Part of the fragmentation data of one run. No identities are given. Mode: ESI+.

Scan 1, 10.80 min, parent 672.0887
m/e                Relative intensity
672.092            999
629.069            773
628.734            504
629.404            452
669.490            232
629.747            229
385.220            214
648.419            211
648.084            206
226.946            200
670.491            140
333.154            123
386.223            106
648.754            87
630.078            80
158.958            79
129.983            68
670.396            63
265.955            55
647.414            52
197.971            49
669.383            47

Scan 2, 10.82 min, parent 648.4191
m/e                Relative intensity
648.421            999
628.740            848
629.074            684
337.094            417
629.411            350
629.745            140
338.096            50
630.079            48
226.946            28
158.959            19

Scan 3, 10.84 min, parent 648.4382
m/e                Relative intensity
648.438            999
629.091            333
628.757            326
337.103            239
629.425            161
629.762            65
338.105            33
630.098            22
628.634            9
645.495            8
226.951            8
645.466            7
333.199            7
243.938            7

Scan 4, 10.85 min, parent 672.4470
m/e                Relative intensity
648.102            999
648.439            863
672.448            745
648.773            590
629.093            199
649.109            192
629.429            146
628.757            140
647.435            136
669.500            129
385.231            122
265.964            119
647.767            110
226.950            104
649.436            61
629.766            55
670.507            46
158.968            45
606.532            43
386.237            40
670.458            37
669.407            37

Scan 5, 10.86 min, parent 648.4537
m/e                Relative intensity
648.454            999
337.112            131
628.773            126
629.108            116
629.443            60
629.777            24
338.114            17
630.112            9
645.507            6
389.259            5
226.955            5
629.037            5

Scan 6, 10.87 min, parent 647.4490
m/e                Relative intensity
647.448            999
337.112            681
628.773            550
629.108            447
629.443            206
338.113            59
505.348            49
629.776            43
389.256            37
645.468            36
317.183            34
447.301            32
621.417            30
409.276            28
643.585            27
226.957            26
351.232            26
438.304            26
186.129            25

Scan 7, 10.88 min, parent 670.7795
m/e                Relative intensity
648.454            999
648.118            828
648.790            670
649.126            240
649.457            109
226.955            93
647.784            86
628.767            81
647.450            61
158.968            57
265.965            56
629.108            52
629.441            34
129.991            30
385.243            28
216.930            22
667.457            22
345.197            21
667.806            20

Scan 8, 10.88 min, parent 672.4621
m/e                Relative intensity
648.455            999
648.120            876
648.790            566
672.461            321
649.122            248
265.968            99
647.780            89
647.447            88
649.460            82
629.105            64
628.770            60
226.956            53
629.439            38
649.789            27
129.992            24
197.977            23
287.151            22

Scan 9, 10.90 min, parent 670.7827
m/e                Relative intensity
648.453            999
648.119            808
648.788            655
649.123            286
649.456            81
647.451            54
226.956            44
265.967            44
629.111            35
647.779            32
628.772            28

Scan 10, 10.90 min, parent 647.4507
m/e                Relative intensity
647.447            999
337.111            398
628.772            207
629.108            142
629.439            108
447.302            88
467.320            81
338.115            63
438.297            56
505.344            52
621.426            45
389.261            44
226.956            35
409.779            31
380.256            29
645.462            29
409.277            29
629.774            27
313.205            26
554.388            26
496.339            26

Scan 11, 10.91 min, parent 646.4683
m/e                Relative intensity
337.112            999
628.768            345
447.301            318
621.429            277
629.104            262
389.260            262
505.342            251
409.275            240
467.319            232
438.294            227
380.250            208
643.506            191
563.386            185
496.840            166
317.179            162
525.362            147
467.814            136
331.217            133
496.332            132

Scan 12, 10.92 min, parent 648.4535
m/e                Relative intensity
648.454            999
337.111            34
628.771            9
629.105            8
447.301            6

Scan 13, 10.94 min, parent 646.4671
m/e                Relative intensity
337.111            999
447.298            451
505.345            449
438.295            411
467.319            402
389.260            365
409.276            351
563.388            343
380.252            309
313.207            285
621.433            277
317.178            259
117.093            255
628.772            248
496.343            230
438.800            227
525.360            227
496.842            215
409.775            211
467.814            187

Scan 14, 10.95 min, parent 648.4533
m/e                Relative intensity
648.453            999
337.111            25
447.300            5

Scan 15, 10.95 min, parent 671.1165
m/e                Relative intensity
648.453            999
648.119            866
648.788            716
649.122            320
649.457            104
649.792            33
647.449            24
647.785            22
226.956            20

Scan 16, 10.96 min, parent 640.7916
m/e                Relative intensity
638.441            999
638.103            769
638.773            532
639.107            269
438.293            201
380.252            194
447.301            190
409.275            173
467.319            152
389.260            141
409.779            129
467.818            116
496.341            115
505.344            104
638.960            98
525.360            89
351.232            87
226.957            84
400.270            84
496.845            82
117.094            81
380.754            78

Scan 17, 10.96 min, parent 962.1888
m/e                Relative intensity
960.682            999
962.186            217

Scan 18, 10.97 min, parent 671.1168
m/e                Relative intensity
648.453            999
648.120            918
648.788            644
649.123            305
649.458            119
649.792            32
226.955            22

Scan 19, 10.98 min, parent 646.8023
m/e                Relative intensity
337.111            999
621.424            390
447.301            390
438.295            355
563.385            354
409.274            323
505.341            320
467.315            287
389.258            274
525.362            257
380.252            217
496.336            213
467.818            189
371.248            164
331.212            164

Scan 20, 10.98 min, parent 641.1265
m/e                Relative intensity
638.441            999
638.103            756
438.298            478
638.772            468
409.276            459
389.259            380
467.319            347
447.300            334
380.253            266
639.104            224
525.359            214
496.341            209
117.093            201
351.231            190
505.340            175
525.863            170
313.206            155
409.775            150
554.385            145
438.798            145
371.248            143
175.135            139

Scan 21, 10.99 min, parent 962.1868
m/e                Relative intensity
960.681            999
962.186            221

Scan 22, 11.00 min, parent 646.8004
m/e                Relative intensity
337.111            999
389.257            467
447.300            443
563.382            409
621.428            401
505.341            377
438.295            351
409.275            301
467.320            278
496.336            273
380.255            230
117.094            223
331.217            194
438.797            192
622.432            187
525.357            185
467.819            161

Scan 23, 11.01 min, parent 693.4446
m/e                Relative intensity
648.453            999
648.788            725
648.117            713
691.808            467
691.474            399
226.957            261
649.122            228
649.459            81
158.969            75
216.925            68
649.788            40
649.058            40
218.923            39
690.568            38
667.799            37
90.978             36
691.132            35
668.133            31
690.470            29
691.579            29
690.528            24
691.361            23

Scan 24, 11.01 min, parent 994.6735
m/e                Relative intensity
961.183            999
960.682            979
961.684            613
962.188            281
962.687            92
226.953            32
963.201            26

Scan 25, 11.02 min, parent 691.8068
m/e                Relative intensity
648.118            999
648.454            999
648.790            628
691.809            491
649.124            272
226.956            236
649.455            116
216.927            95
667.465            89
158.967            73
667.801            72
666.792            62
352.900            47
265.964            34
689.540            32
668.127            29
218.924            27
667.138            25
420.890            23
90.979             23
688.506            22
648.545            21

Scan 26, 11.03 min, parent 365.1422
m/e                Relative intensity
365.143            999
90.978             594
158.968            301
226.956            145
243.102            57
105.036            35
161.021            28
159.969            22
363.222            21

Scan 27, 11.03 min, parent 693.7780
m/e                Relative intensity
648.453            999
648.119            962
691.809            788
648.786            735
691.474            681
692.140            505
226.956            374
649.119            325
216.928            71
649.453            70
668.134            62
667.798            60
158.968            55
352.901            51
667.465            47
218.922            44
691.133            44
690.802            43
648.040            42
649.795            41
691.736            39
690.469            29

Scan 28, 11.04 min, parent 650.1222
m/e                Relative intensity
648.452            999
648.118            939

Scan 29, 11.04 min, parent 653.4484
m/e                Relative intensity
337.111            999
649.792            385
650.126            246
338.115            217
653.448            176
649.454            139
649.124            93
650.459            85
226.955            67
648.786            56
651.461            41
158.970            38
339.117            37
317.180            35
648.456            31
243.947            27
650.799            22
648.121            22
107.970            21

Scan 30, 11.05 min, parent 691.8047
m/e                Relative intensity
648.455            999
648.121            993
648.789            720
691.806            686
649.124            352
226.956            326
216.927            220
649.459            128
667.803            101
668.135            100
667.464            95
689.530            82
158.966            81
666.787            60
667.136            51
668.475            50
688.520            48
648.539            43
265.962            39
287.151            38
218.921            35
647.987            35

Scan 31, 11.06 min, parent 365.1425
m/e                Relative intensity
365.143            999
90.978             409
158.968            259
226.958            116
243.108            37
363.221            29
105.035            26
244.109            21
91.983             19

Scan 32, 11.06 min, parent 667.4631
m/e                Relative intensity
648.453            999
648.119            973
648.787            500
667.466            404
649.122            222
649.455            73
226.956            34
664.476            29

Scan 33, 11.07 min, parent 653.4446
m/e                Relative intensity
337.110            999
649.791            308
650.123            214
338.113            164
653.448            132
317.178            98
649.459            79
226.958            64
650.460            62
649.120            52
648.790            41
651.474            36
648.450            24
339.115            22
158.966            20

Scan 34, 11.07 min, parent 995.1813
m/e                Relative intensity
961.181            999
960.680            978
961.684            646
962.186            242
962.686            95
226.958            61
991.199            43
963.190            37
991.702            23
963.691            22
362.930            20

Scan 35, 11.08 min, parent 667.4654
m/e                Relative intensity
648.118            999
648.453            946
667.466            808
648.787            530
649.121            198
649.454            55
664.479            43
226.956            28
158.967            26

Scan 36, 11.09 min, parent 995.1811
m/e                Relative intensity
960.680            999
961.185            990
961.684            606
962.183            375
962.685            133
226.954            79
991.206            61
961.077            45
991.710            44
447.905            34
265.969            29
993.222            24
962.025            22
362.929            21
971.668            20

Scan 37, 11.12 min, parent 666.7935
m/e                Relative intensity
648.117            999
648.451            983
666.794            714
648.786            490
649.123            149
663.472            107
226.956            87
664.482            82
158.966            46
525.356            29
496.338            22
649.460            22
216.924            21

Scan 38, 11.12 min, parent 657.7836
m/e                Relative intensity
657.784            999
317.178            950
563.385            221
447.300            217
621.428            213
380.253            183
318.181            181
505.345            168
467.312            156
389.256            148
654.546            135
438.294            123
117.092            121
371.248            104
409.271            104
655.545            90
351.236            88
655.497            87
313.200            81
496.342            75
525.362            68
331.212            65

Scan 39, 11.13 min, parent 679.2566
m/e                Relative intensity
365.142            999
337.110            460
366.145            273
338.114            125
648.454            63
648.115            57
648.791            40
226.955            40
676.561            36
389.256            36
505.340            34
621.427            34
447.302            33
677.455            32
677.508            30
158.965            28
380.253            26
677.348            26
409.278            23
657.454            23
117.092            22
438.797            22

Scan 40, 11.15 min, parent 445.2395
m/e                Relative intensity
443.342            999
445.237            236
389.176            94
315.099            82
179.072            79
333.115            71
158.967            48
337.115            40
90.977             39
226.954            33
259.039            27
343.166            27
132.990            25

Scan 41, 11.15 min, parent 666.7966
m/e                Relative intensity
666.794            999
648.119            587
648.452            555
648.784            274
663.471            135
226.956            88
649.118            63
664.479            57
447.298            54
389.259            37
467.312            36
496.338            34
438.293            33
256.967            33
621.423            31
265.967            30
380.757            30
158.968            26
525.353            26

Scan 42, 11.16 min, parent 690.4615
m/e                Relative intensity
667.801            999
667.464            912
668.134            597
668.470            377
226.957            132
667.124            103
648.452            101
648.120            92
668.804            75
666.797            71
648.784            60
216.926            59
687.542            44
688.536            33
687.465            29
158.967            28
661.467            25
669.136            24
649.122            23
687.139            23
667.969            22
667.667            20

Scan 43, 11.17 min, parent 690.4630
m/e                Relative intensity
667.801            999
667.466            985
668.135            744
668.469            329
668.802            130
667.129            84
226.957            82
666.791            72
648.116            67
648.449            64
216.927            63
648.789            43
669.136            41
667.725            35
158.966            33
667.333            29
687.521            29
668.019            28
687.483            26

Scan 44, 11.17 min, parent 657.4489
m/e                Relative intensity
657.452            999
317.179            315
654.542            205
380.253            106
525.352            102
505.341            92
447.299            92
438.296            90
226.957            83
496.338            76
621.429            73
389.255            72
655.543            71
409.274            68
655.502            68
318.187            60
554.383            58
313.208            54
117.094            53
371.249            53
467.323            53
563.385            50

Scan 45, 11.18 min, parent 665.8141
m/e                Relative intensity
648.117            999
663.473            737
648.457            615
226.957            406
447.301            257
389.256            244
438.295            240
380.252            219
648.789            175
496.347            170
409.276            162
158.967            159
563.389            154
467.313            154
621.433            150
265.969            149
505.338            141
525.365            132
496.846            127
90.978             125
409.774            125

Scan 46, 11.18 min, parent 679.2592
m/e                Relative intensity
365.142            999
337.110            432
366.146            195
447.301            93
338.112            87
505.346            87
389.257            77
563.385            62
621.429            59
657.453            45
117.093            44
226.956            43
438.301            43
351.232            41
409.274            37
657.783            36
677.529            36
467.820            35
677.464            33
677.355            32
496.341            32
175.136            30

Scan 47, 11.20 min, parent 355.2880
m/e                Relative intensity
355.289            999
90.977             100
226.946            24

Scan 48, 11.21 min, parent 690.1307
m/e                Relative intensity
667.801            999
667.466            878
668.135            749
668.469            306
668.804            110
226.956            34
666.797            32
667.126            29
669.141            25

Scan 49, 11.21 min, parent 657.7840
m/e                Relative intensity
657.786            999
317.179            233
409.274            208
438.296            206
380.253            183
467.319            169
654.549            151
389.258            149
447.301            124
525.361            112
496.338            111
351.231            109
505.341            97
467.818            89
496.840            88
409.777            70
313.206            65
318.183            64
117.093            64
655.541            63
342.227            60
554.878            58

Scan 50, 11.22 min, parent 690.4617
m/e                Relative intensity
667.800            999
667.465            902
668.133            663
668.468            331
668.803            126
226.956            31
669.135            29
666.801            27
667.126            27

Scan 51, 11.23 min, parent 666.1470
m/e                Relative intensity
663.476            999
467.317            828
409.274            817
389.258            771
447.299            761
438.294            690
621.427            672
648.121            621
563.385            550
380.250            521
664.479            521
496.336            511
226.955            506
648.451            481
505.342            454
525.360            420
554.381            310

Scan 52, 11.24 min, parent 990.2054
m/e                Relative intensity
990.205            999
226.957            13
988.701            9
563.388            7
447.293            7
362.932            6
961.173            6
987.723            6
158.965            5
667.806            5

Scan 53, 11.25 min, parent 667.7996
m/e                Relative intensity
667.799            999
667.465            878
668.134            673
667.126            18
666.792            15
667.290            7

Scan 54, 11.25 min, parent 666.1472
m/e                Relative intensity
663.471            999
467.316            892
409.274            888
621.428            759
563.383            724
447.299            719
389.257            679
505.341            649
438.293            613
525.357            613
226.954            563
664.477            547
496.334            546
175.136            481
380.252            480
438.797            462
313.203            423
496.842            409
467.819            403

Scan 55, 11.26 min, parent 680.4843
m/e                Relative intensity
365.142            999
337.110            424
447.300            186
366.145            152
621.423            148
563.383            146
505.344            128
389.257            123
438.295            113
117.092            98
467.321            98
409.273            87
380.252            70
677.466            64
438.799            60
313.205            58
496.338            56
157.108            55
338.113            53
622.426            50
331.216            49
226.955            46

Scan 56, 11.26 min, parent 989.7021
m/e                Relative intensity
989.700            999
226.956            16
679.473            9
505.342            8
795.559            8
987.221            7
621.435            6
853.606            5
186.126            5

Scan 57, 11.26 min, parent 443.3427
m/e                Relative intensity
443.340            999
389.175            91
179.073            75
441.320            62
129.989            57
90.977             49
259.042            42
315.101            30
333.113            28

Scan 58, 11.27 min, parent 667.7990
m/e                Relative intensity
667.798            999
667.464            872
668.133            653
667.127            11
666.793            8

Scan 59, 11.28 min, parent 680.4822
m/e                Relative intensity
365.142            999
337.110            545
447.298            241
505.342            225
389.256            223
366.144            192
621.428            189
563.384            173
680.474            147
409.274            146
438.295            143
338.115            104
467.316            97
175.134            95
496.341            94
331.216            89
117.094            82
380.250            78
677.126            77
677.465            74
313.201            72
506.346            71

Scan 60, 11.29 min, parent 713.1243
m/e                Relative intensity
667.799            999
667.465            904
668.133            629
710.819            460
711.152            460
668.467            340
711.489            252
668.805            131
711.584            100
401.237            71
669.139            56
710.002            54
226.956            53
709.754            51
710.484            49
687.142            36
695.232            35
710.144            33
695.495            30
687.483            29
668.029            29
710.083            27

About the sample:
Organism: Homo sapiens
MS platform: impact
Clinical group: healthy
Material: feces
Method: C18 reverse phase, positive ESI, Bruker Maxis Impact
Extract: methanol-water (1:1)
Dataset: SEED Grants - - Fecal
